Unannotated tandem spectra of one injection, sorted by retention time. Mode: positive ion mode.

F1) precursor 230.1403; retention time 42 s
s (> 25 %) | 230.1436 84.9600 208.9751 150.0616 125.9874
m (5–25 %) | 113.9657 142.0865 182.9978 145.1202 122.0945 143.0895 183.9294 81.0289 200.0613 148.1019 220.0561 131.9788 149.0598 98.0876 121.0414 170.1123 96.9959 143.9813 90.0639 110.9760 144.9429 162.0101 160.9755

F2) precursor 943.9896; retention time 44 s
s (> 25 %) | 943.9904
m (5–25 %) | 337.0367 249.0472 267.0697 294.1520 511.1786 360.6758 390.8943 641.2384 670.1949 258.0378 428.0633 386.1130 411.0019 435.9054 644.7864 246.1357 316.1420 366.1264 485.1858 651.1887 258.1115 660.0670
w (≤ 5 %) | 257.9455 328.0016 657.6157 128.9152 277.1527

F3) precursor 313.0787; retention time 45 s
s (> 25 %) | 149.0624 169.0350 169.0963 278.1014
m (5–25 %) | 105.0330 161.0668 98.0582 141.0390 170.0377 83.0511 206.0530 186.0576 127.0368 77.0372 137.0564 190.0164 216.0223 230.0093 167.0331 113.0230 295.1323 133.0042 182.0464 87.0301 218.0123 294.0968 132.0841 135.0467

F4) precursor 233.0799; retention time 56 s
s (> 25 %) | 233.0825 144.9610
m (5–25 %) | 190.9629 126.0579 198.1159 148.9478 125.9901 149.0098 188.9866 82.9784 118.9446 181.0459 193.0054 197.9800 110.9535 102.9698 119.0024 145.0685 163.0267 143.9997 105.0318 162.9655 164.0185 185.0254 87.9593 105.9380 107.0686 130.0150

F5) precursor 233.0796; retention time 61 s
s (> 25 %) | 84.9591 128.9855 125.9866 113.9645 105.0347 100.9703 145.0208 142.0507 144.9589 99.0860 217.0614 75.0646 208.9765 216.1563 117.9600 198.1058 86.9542 158.0620 142.9821 200.1047 157.9864 164.9864 136.9891
m (5–25 %) | 172.9913 210.0158 216.1246 226.0592 147.9864

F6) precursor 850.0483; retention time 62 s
s (> 25 %) | 808.0012
m (5–25 %) | 850.0508 808.9966 675.9800 245.9361 165.9458 543.9661 810.0120 228.9098
w (≤ 5 %) | 212.9163 655.9786 243.9414 451.9534 317.9372 168.9535 808.1221 236.9669 166.9319 167.0695 253.1029 523.9802 583.9688 181.9565 693.9623

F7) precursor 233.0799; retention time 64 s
s (> 25 %) | 144.9586 190.9667 162.9673 84.9599 125.9884 208.9758 115.9663 145.0176 100.9682 198.1102 134.0840 102.0965 211.0143 82.0280 101.9706 158.9944 205.0387 84.0472 135.0481 147.0642 101.0614 113.9669 144.0037 105.0342 207.0501 85.9656 97.9672 144.9896

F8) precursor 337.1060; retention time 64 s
s (> 25 %) | 337.1089
m (5–25 %) | 318.1582 238.0334 200.1433 172.1057 242.9408 233.0803 164.9855 224.0000 319.1640 159.0891 191.0161 244.1196 122.9761 236.1012 300.1148 83.0799 200.0244 201.0054 218.1041 234.8053 81.0334 126.0544 182.0690 198.9879 282.1379
w (≤ 5 %) | 295.8788 292.1163

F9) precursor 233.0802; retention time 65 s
s (> 25 %) | 233.0807 84.9600 162.9701 113.9636 191.9692
m (5–25 %) | 174.9998 208.9747 190.9642 183.0195 181.9803 163.0182 162.0543 186.1243 87.0335 198.1119 128.9798 175.0925 193.0124 133.9750 179.0358 145.0094 214.1089 115.9649 147.0673 154.9762 83.0662 137.0312 192.9946

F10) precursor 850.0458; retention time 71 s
s (> 25 %) | 808.0031
m (5–25 %) | 809.0121 850.0411 675.9794 245.9374 227.9267 236.9580 256.9626 523.9522 248.9156 359.9516 693.9971
w (≤ 5 %) | 228.9108 243.9418 238.9798 247.9340 726.1476 471.9704 237.9697 388.9922 581.1071 162.9626 556.0809 213.9189 170.9929 299.9236 676.9838 155.9825

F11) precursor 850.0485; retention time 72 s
s (> 25 %) | 808.0007
m (5–25 %) | 245.9349 808.9974 850.0535 675.9725 246.9175 320.9244 228.9051 208.9258 271.9429 227.9283 359.9490 543.9628 167.9437 183.9525
w (≤ 5 %) | 212.9111 655.9650 330.9589 284.1135 282.9752 489.9509 232.9212 276.9741 634.0931 215.9729 334.9372 655.1881 675.9067

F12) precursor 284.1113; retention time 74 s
s (> 25 %) | 284.1124
m (5–25 %) | 138.0454
w (≤ 5 %) | 237.0026 248.2469 262.9815 271.9457 177.9861 97.1033 98.0608 243.1068 190.9931 261.9177 122.0602 163.1185 124.0394 223.0546 118.9632 168.0580 183.0332 221.1541 162.1124 241.0851 282.0854 282.0690 101.0644 150.9846 178.0804 201.0560

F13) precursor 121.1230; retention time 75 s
s (> 25 %) | 84.9610 105.0668 105.0436 88.0222 93.0374

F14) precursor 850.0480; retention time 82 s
s (> 25 %) | 807.9950
m (5–25 %) | 808.9937 675.9826 850.0521 175.9906 693.9935 284.1174 227.9269 246.9226 807.9041 443.0340 699.0139 655.9749 563.9782 255.9933
w (≤ 5 %) | 456.9411 256.9581 171.9748 219.0396 588.8728 185.9457 263.9068 339.9407 607.9644 244.9263 266.9229 656.0192 233.0124

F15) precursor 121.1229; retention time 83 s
s (> 25 %) | 84.9603
m (5–25 %) | 108.0235 83.9294 102.9692 79.0618 116.0010 95.0494

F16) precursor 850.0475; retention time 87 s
s (> 25 %) | 808.0032
m (5–25 %) | 675.9762 808.9927 850.0460 227.9269 319.9344 153.0025 411.9384 167.9411 149.9474 543.9564 246.9247
w (≤ 5 %) | 563.4656 563.9733 154.9985 185.9517 256.9657 98.9773 248.9173 228.9077 583.9821 220.9741 231.0072 432.9387 138.0556 215.9747 253.9085 591.9998

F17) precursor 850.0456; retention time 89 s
s (> 25 %) | 807.9994 809.0051
m (5–25 %) | 850.0441 675.9636 246.9263 175.9895 227.9287 299.9265 319.9338 359.9501 247.9332 543.9496 245.9442 248.9143
w (≤ 5 %) | 388.9891 670.9419 451.9648 693.9834 204.9552 583.9702 641.0540 206.2565 216.9548 267.9929 462.0018 111.9762 173.8267 563.9760

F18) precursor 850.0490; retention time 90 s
s (> 25 %) | 807.9993
m (5–25 %) | 227.9257 809.0089 675.9805 164.9621 245.9387 248.9174 563.9730 247.9318 628.4962
w (≤ 5 %) | 232.9210 236.9541 338.4192 543.9792 328.9776 809.9933 228.9108 431.9445 333.8178 212.9139 846.2431 298.9345 251.9208 395.0248 154.0011 436.9512 207.9539 227.0039

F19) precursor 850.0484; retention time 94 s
s (> 25 %) | 808.0048
m (5–25 %) | 850.0546 809.0106 675.9825 212.9176 232.9225 809.9993 319.9346 215.9663 677.0240 236.9604 583.9746 227.9249 247.9383 245.9333 213.9208 372.1085 226.9652 248.9208 260.9815 256.9618 541.9385
w (≤ 5 %) | 655.9495 299.9300 417.7968 440.8955 543.9633 338.0323

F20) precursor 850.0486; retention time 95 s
s (> 25 %) | 807.9994
m (5–25 %) | 809.0039 675.9787 248.9177 451.9630 236.9675 227.9277 809.9974 359.9470 245.9377 247.9396 216.9556 121.9979 210.9206
w (≤ 5 %) | 655.9919 149.9730 228.9126 290.9322 257.0653 286.0811 250.9087 287.9979 691.0074 231.1925 706.0675 249.0060 380.0229 656.4080

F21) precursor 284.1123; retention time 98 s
s (> 25 %) | 284.1152 137.0455 184.9927
m (5–25 %) | 265.0873 84.9621 95.0885 191.0074 160.0042 141.0999 265.2583 138.0485 174.0147 119.0362 123.1184 135.0820 264.1615 81.0359 97.0248 181.9716 192.9803 107.0486 136.8618 193.1297 118.9378 135.1114 208.0267 254.9967 205.1891

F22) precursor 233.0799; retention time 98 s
s (> 25 %) | 233.0813 193.0071 144.9588
m (5–25 %) | 190.9681 214.1442 162.9710 163.0303 84.9577 116.9631 86.0953 215.1489 143.9943 180.9824 102.9721 88.0738 203.7854 113.9613 125.9884 98.0996 216.1234 173.1195 118.9411 128.0739 214.2539 186.9991 208.9737 131.0042 157.9964

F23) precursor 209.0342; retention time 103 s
s (> 25 %) | 149.0602 105.0331 84.9602
m (5–25 %) | 181.0410 163.0285 199.0519 162.9716 151.0253 191.1869 135.9443 139.0388 136.9887 144.9623 99.0337 149.0932 100.9697 128.0703 119.0757 84.0700 112.9954 148.9828 119.0076 126.0547 145.0185 153.0908 97.9686 173.1353 148.1695

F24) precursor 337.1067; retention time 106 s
s (> 25 %) | 337.1037
m (5–25 %) | 318.1562 96.0422 137.0496 319.1619 293.0899 300.1522 132.1035 281.1427 182.0524 136.0774 138.9584 181.9211 216.9842 174.0026 172.9923 244.0358 237.0335 274.9197 176.9968 200.0995 194.9694 279.0701 119.0471 177.0770 179.0127 299.1178 311.0588

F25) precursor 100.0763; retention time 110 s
s (> 25 %) | 100.0765
w (≤ 5 %) | 96.5293

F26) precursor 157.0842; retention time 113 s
s (> 25 %) | 157.0854
m (5–25 %) | 111.9643 93.0686 138.0608 141.0902 110.1137 78.9968 84.9628 96.0891 113.0771 140.9629 80.0577 111.0604 139.9680 129.1010 82.0640

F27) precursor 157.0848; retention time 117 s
s (> 25 %) | 157.0854
m (5–25 %) | 112.0749 113.0786 93.0205 106.9860 128.9518 110.1062 146.9579 97.9526 149.0100 146.9977 111.9688 120.0238 138.0282

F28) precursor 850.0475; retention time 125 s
s (> 25 %) | 807.9997
m (5–25 %) | 809.0081 850.0594 245.9395 675.9856 185.9501 359.9431 543.9571 299.9281
w (≤ 5 %) | 583.9716 183.9545 232.9210 655.9808 236.9599 525.7778 320.0632 471.9513 677.0026

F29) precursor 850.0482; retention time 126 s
s (> 25 %) | 807.9995
m (5–25 %) | 227.9247 808.9954 228.9119 299.9272 850.0469 245.9548 807.9409 297.9305 675.9744 543.9526
w (≤ 5 %) | 451.9631 655.9785 165.9415 248.9154 233.9866 241.9538 175.9880 267.9949 500.9926 441.9906 212.9181 243.9396 227.9732 319.9237 164.0295 245.9278 563.9694

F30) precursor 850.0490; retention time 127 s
s (> 25 %) | 807.9951
m (5–25 %) | 809.0076 850.0529 675.9805
w (≤ 5 %) | 245.9381 299.9295 212.9180 500.9409 227.9277 319.9287 300.0030 676.9848

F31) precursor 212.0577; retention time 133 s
s (> 25 %) | 105.0333 149.0606 194.0440 166.0506 148.0397
m (5–25 %) | 150.0644 212.0587 81.0708 141.0677 151.0847 106.0373 196.0885 99.0004 174.9886 84.9595 105.0110 119.0496 135.1192 159.9697 170.0126 126.9250 152.1047 155.1534 167.0570 169.0480 194.9585 125.0963 170.9822

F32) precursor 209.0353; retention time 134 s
s (> 25 %) | 149.0597 105.0330 84.9594
m (5–25 %) | 181.0395 169.0986 149.0286 128.9393 151.0215 123.0424 154.0698 190.9667 135.0953 97.9574 168.9599 190.1131 146.1079 120.0399 193.0519
w (≤ 5 %) | 191.1287 98.9751 162.9773 144.9622

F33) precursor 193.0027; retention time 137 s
s (> 25 %) | 193.0024 164.9841 128.9891
m (5–25 %) | 100.9883 118.9448 130.9692 155.0684 174.9961 176.0658 102.9722 167.0550 101.1012 135.0111 159.0550 84.9614 160.9097 175.1144 107.0467 135.0419 148.9868 158.0057 102.0479 171.0394 134.9615 175.0216 135.8721 183.0153 102.9478

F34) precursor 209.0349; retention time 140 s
s (> 25 %) | 149.0607 84.9587
m (5–25 %) | 105.0346 150.1305 181.0375 145.0166 135.9817 168.0583 122.9775 191.0664 131.9944 116.9670 151.0561 102.9721 173.1810 163.0271 99.0037 152.0862 144.9640 127.9531 81.0687 148.0358 149.0249
w (≤ 5 %) | 192.1389 99.0449

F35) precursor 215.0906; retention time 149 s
s (> 25 %) | 215.0908
m (5–25 %) | 198.1131 125.1056 157.0920 165.1127 207.0555 205.0408 134.9864 175.0405 186.0018 128.9913 100.9940 114.0915 86.0801 136.9963 168.0636 197.1297 147.0019 102.9100 120.0839
w (≤ 5 %) | 84.0819 209.9783 90.9015 190.9899 196.1052 94.0456 178.0911 110.9762

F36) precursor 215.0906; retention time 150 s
s (> 25 %) | 215.0890
m (5–25 %) | 180.1026 158.9734 95.0843 151.9360 138.0958 149.0530 174.1209 142.0815 130.0800 205.0361 128.0825 186.1652 189.0411 150.0493 170.0809 183.0490 83.0525 147.0000 156.0819 82.0654 198.1076 192.9957 197.0060 185.0121 125.0289 187.0340 121.0140

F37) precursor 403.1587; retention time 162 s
s (> 25 %) | 195.0644 213.0746
m (5–25 %) | 169.0852 196.0663 239.1762 151.0727 214.0768 99.0442 401.2323
w (≤ 5 %) | 173.0794 129.0554 109.0637 120.9982 355.0735 373.0807 127.0404 201.0079 187.0449

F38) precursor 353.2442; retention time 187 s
s (> 25 %) | 351.2159 353.2444 335.2331
m (5–25 %) | 221.1667 351.1791 239.1759 351.2651 121.1028 333.1753 209.2034 110.0837 279.2120
w (≤ 5 %) | 123.0919 189.0937 116.0716 149.0652 333.2060 149.1050 208.1417 147.1166 334.2155 156.1043 249.1589 125.0682 105.0385 170.1182 83.0497 237.1546

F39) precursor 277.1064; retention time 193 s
s (> 25 %) | 277.1073
m (5–25 %) | 139.1270 159.1195 146.1057 169.0689 94.0699 211.0783 275.2067 193.1587 207.1409 228.0482 153.0981 170.9987 208.1897 85.0630 241.1255 175.1138 236.1644 237.1643 107.0570 143.0307 260.1026 153.0226 229.1049 96.0822 152.1063 173.1339 189.0914

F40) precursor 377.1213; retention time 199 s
s (> 25 %) | 259.0969 273.1105 377.1240
m (5–25 %) | 274.1146 144.0878 375.2911 287.1278 375.2242 203.0755 111.0895 81.0714 147.0835 260.0926 329.2138 149.0605 361.1931 236.1257 315.1089 93.0686 304.2362 148.0262 229.0831 121.1013 231.1732 177.0565 188.0208 174.0706 319.1482

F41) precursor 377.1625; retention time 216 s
s (> 25 %) | 258.1028
m (5–25 %) | 179.0028 160.9918 197.0132 215.0241 197.0837 206.0911 105.0337 259.1075
w (≤ 5 %) | 295.0858

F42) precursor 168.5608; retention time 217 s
s (> 25 %) | 105.0344
m (5–25 %) | 112.9920 166.0603 106.0349 109.0644 128.9900 148.9867 157.0602 146.9749 149.0121 115.0083 131.0050
w (≤ 5 %) | 159.0512 95.0539 77.0409 147.0389 148.0492 160.9939 91.0516

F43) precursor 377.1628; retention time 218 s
s (> 25 %) | 258.1032
m (5–25 %) | 197.0837 160.9924 179.0034 206.0900 197.0137 259.1060 215.0242
w (≤ 5 %) | 105.0338 295.0875

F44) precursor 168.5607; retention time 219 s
s (> 25 %) | 105.0328 157.0539
m (5–25 %) | 166.0587 123.1258 151.1503 85.9725 125.0555 131.9170 109.1026 84.9358 146.9959 153.0858 109.0800 148.9932 155.0625 141.0807 155.0440 123.0781 131.0009 128.0616 109.0607
w (≤ 5 %) | 106.0381

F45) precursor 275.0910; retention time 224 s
s (> 25 %) | 275.0930
m (5–25 %) | 137.0945 141.0611 202.1429 254.1554 163.0428 107.0492 85.0644 245.1476 238.1264 151.0117 203.0887 105.0697 128.9845 133.9650 179.0693 191.1437 229.0769 245.1205 199.1303 208.0315 209.1559 160.1128 167.0762 231.2125 83.0899 221.1673 237.0705

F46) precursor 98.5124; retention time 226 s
s (> 25 %) | 87.0046 96.0106
m (5–25 %) | 77.9993 88.0061 80.9927 90.9508

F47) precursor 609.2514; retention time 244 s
s (> 25 %) | 609.2535
m (5–25 %) | 143.0884 383.3382 607.3333 91.0552 133.1039 227.1478 331.1881 550.2295 186.0987 549.2489 397.1235 154.0738 188.1509 309.1422 123.0844 170.1969 187.1211 351.1886 145.1022 388.2584 169.1033 127.1179 157.1018 158.9332 159.1230 177.1270 275.1701

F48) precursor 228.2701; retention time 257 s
s (> 25 %) | 228.2715
m (5–25 %) | 149.0588 95.0876 109.0852 219.1072
w (≤ 5 %) | 105.0271 189.1153 163.9416 148.0589 141.0872 173.1323 175.1250 181.0392 222.9442 211.0975 131.9713 191.0821 143.9948 209.1501 125.9867 91.0262 123.1214 184.0242 110.1021 139.0354 115.0519 163.0275 181.1583

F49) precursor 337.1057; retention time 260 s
s (> 25 %) | 337.1029 335.2208
m (5–25 %) | 139.1159 259.1750 281.1074 119.0173 177.0643 182.0956 193.0975 219.1438 244.0320 193.0017 225.0708 270.1049 115.9852 157.0998 222.2220 248.1250 161.1022 230.1512 266.1982 321.1714 148.0762 237.1165 107.0501 303.1961 327.2057 105.0319

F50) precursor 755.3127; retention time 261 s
s (> 25 %) | 755.3124
m (5–25 %) | 239.1200 696.2929 313.1842 753.2922 515.2260 156.0932 455.2063 180.0938 225.0963 135.0813 168.0932 115.0538 562.3724 183.1144 695.2948 141.0733 299.1494 209.1342 157.0995 450.2583 167.0856 636.2719 408.3183 467.0695 738.4495 195.0999 378.0468

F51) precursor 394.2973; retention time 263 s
s (> 25 %) | 394.2995
m (5–25 %) | 85.0280 123.1185 157.1042 392.2543 126.0479 293.1772 321.1632 129.0781 91.0565 136.1103 273.0974 117.0688 79.0539 154.1269 157.1578 212.0999 155.1085 187.0201 191.0561 194.1381 215.1843 246.1583 133.0630 280.1526 375.2855 386.1967 189.1627

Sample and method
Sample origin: Homo sapiens
MS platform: maXis
Run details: recent antibiotic use: Never; material: stool; clinical group: rotavirus vaccine non-responder; extract: ethanol extraction
Dataset: CMI - UVA Fecal Metabolomics 10.11.2018
Accession: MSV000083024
